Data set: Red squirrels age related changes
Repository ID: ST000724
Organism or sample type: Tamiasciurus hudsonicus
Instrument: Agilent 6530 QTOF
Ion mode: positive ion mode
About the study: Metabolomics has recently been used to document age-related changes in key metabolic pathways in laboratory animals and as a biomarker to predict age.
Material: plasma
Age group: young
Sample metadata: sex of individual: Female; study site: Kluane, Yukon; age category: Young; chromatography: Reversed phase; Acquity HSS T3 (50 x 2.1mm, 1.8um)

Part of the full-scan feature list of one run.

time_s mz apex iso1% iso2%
1143 199.170 3.3e3 - -
1144 479.336 1.1e4 32 -
1144 375.249 6.0e3 - -
1144 461.326 3.4e3 - -
1145 517.244 1.6e4 28 -
1145 539.227 6.8e3 37 -
1145 319.198 5.2e3 - -
1145 275.165 4.1e3 - -
1145 519.330 1.4e4 35 10
1145 221.154 2.9e3 - -
1147 357.205 8.6e3 25 -
1147 355.234 4.0e3 25 -
1147 186.984 3.2e3 - -
1147 317.215 7.0e3 - -
1147 265.180 5.7e3 20 -
1147 337.232 3.1e3 - -
1148 328.231 1.5e4 28 -
1148 145.955 3.8e3 - -
1148 423.202 3.1e3 - -
1149 343.225 4.9e3 - -
1149 512.338 3.5e3 39 -
1150 512.333 4.0e3 34 -
1151 394.295 8.0e3 - -
1152 365.277 7.2e3 19 -
1153 430.294 4.7e3 - -
1153 419.205 3.4e3 - -
1153 879.567 3.5e3 - -
1153 291.160 3.4e3 - -
1153 369.212 2.9e3 - -
1153 979.929 2.9e3 - -
1154 979.210 5.5e3 - -
1154 699.861 5.3e3 - -
1154 881.318 3.6e3 70 -
1154 984.214 3.0e3 - -
1154 994.645 2.8e3 - -
1154 875.318 1.7e4 - -
1154 413.268 5.5e3 - -
1154 977.206 5.3e3 - -
1154 877.580 4.5e3 - -
1154 977.629 3.9e3 - -
